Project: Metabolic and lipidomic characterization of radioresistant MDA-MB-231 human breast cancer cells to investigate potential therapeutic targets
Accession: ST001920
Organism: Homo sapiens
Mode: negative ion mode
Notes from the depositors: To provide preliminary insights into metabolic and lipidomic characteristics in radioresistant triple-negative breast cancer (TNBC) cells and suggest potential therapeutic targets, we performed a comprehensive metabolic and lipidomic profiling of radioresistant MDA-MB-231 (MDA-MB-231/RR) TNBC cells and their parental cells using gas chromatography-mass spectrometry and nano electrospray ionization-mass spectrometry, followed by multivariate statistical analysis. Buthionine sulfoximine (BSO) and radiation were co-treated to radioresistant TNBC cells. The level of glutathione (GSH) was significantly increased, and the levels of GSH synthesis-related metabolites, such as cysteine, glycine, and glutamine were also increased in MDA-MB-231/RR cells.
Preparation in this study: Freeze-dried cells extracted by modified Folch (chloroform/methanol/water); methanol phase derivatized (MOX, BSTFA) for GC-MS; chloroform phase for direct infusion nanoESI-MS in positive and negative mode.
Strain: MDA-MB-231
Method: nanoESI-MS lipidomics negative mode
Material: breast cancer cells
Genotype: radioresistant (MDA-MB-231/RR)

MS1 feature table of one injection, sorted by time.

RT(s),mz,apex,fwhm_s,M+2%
82,1012.4,2.7e3,4,-
82,776.5,2.6e3,5,-
82,538.0,5.9e3,10,-
82,809.6,4.8e3,4,-
82,607.5,4.1e3,6,-
82,806.6,4.0e3,2,-
82,1066.7,3.7e3,5,-
82,1037.8,3.0e3,2,-
82,579.8,3.0e3,4,-
82,764.5,2.9e3,3,-
82,551.4,2.8e3,2,-
82,580.4,4.8e3,16,-
82,810.3,4.1e3,4,-
82,721.6,3.6e3,3,-
82,639.7,3.3e3,1,-
82,534.8,6.8e3,1,-
82,561.8,6.5e3,2,-
82,592.3,4.3e3,2,-
82,835.6,3.9e3,5,-
82,809.8,2.9e3,3,-
82,539.7,2.9e3,2,-
82,633.6,2.6e3,1,-
82,622.5,2.6e3,3,-
83,509.1,5.5e3,4,-
83,560.5,4.7e3,3,-
83,775.6,4.0e3,12,-
83,614.1,3.8e3,3,-
83,550.4,3.4e3,1,-
83,742.6,2.7e3,5,-
83,861.6,3.6e3,2,-
83,749.6,3.1e3,3,-
83,831.5,3.0e3,1,-
83,1060.7,2.9e3,1,-
83,766.9,2.6e3,1,-
83,512.2,2.6e3,4,-
83,789.3,6.7e3,14,-
83,615.4,4.2e3,12,-
83,534.1,3.9e3,3,-
83,552.2,3.4e3,11,-
83,865.6,2.6e3,6,-
83,606.6,5.2e3,6,-
83,1039.4,2.9e3,1,-
83,722.5,2.7e3,3,-
83,601.2,2.5e3,4,-
83,567.2,6.0e3,6,-
83,808.6,5.7e3,14,-
83,594.9,4.3e3,2,-
83,834.6,3.5e3,7,-
83,551.9,2.9e3,2,-
83,629.8,2.7e3,11,-
83,758.1,4.7e3,7,-
83,719.7,3.7e3,2,-
83,1065.3,3.3e3,9,-
83,1040.7,3.2e3,8,-
83,722.6,3.3e3,6,-
83,508.2,2.6e3,12,-
83,611.9,5.9e3,5,-
83,789.7,4.9e3,1,-
83,632.0,4.0e3,4,-
83,569.3,3.4e3,4,-
83,615.2,3.3e3,5,-
83,1041.3,3.0e3,5,-
83,1059.9,2.5e3,13,-
84,608.5,6.3e3,2,-
84,590.0,4.8e3,1,-
84,568.4,4.6e3,2,-
84,594.9,4.5e3,1,-
84,809.8,4.1e3,18,-
84,819.4,3.9e3,7,-
84,588.5,3.8e3,9,-
84,748.3,3.7e3,1,-
84,836.6,3.2e3,6,-
84,1064.6,2.9e3,14,-
84,888.7,2.9e3,3,-
84,534.2,4.4e3,3,-
84,589.3,3.6e3,8,-
84,887.3,3.3e3,1,-
84,863.7,4.9e3,7,-
84,591.8,3.7e3,3,-
84,560.5,3.6e3,1,-
84,615.0,3.4e3,9,-
84,599.7,2.7e3,1,-
84,560.8,6.8e3,5,-
84,511.2,4.9e3,7,-
84,590.1,4.8e3,9,-
84,618.1,3.1e3,5,-
84,1063.7,2.9e3,17,-
84,614.6,2.8e3,3,-
84,1086.0,2.6e3,2,-
84,565.8,6.5e3,1,-
84,592.2,5.3e3,8,-
84,834.5,4.2e3,6,-
84,508.7,4.2e3,2,-
84,632.7,4.0e3,20,-
84,630.7,3.9e3,10,-
84,766.6,2.8e3,7,-
84,637.3,2.6e3,9,-
84,538.2,6.3e3,7,-
84,590.7,2.8e3,5,-
84,1068.5,2.7e3,4,-
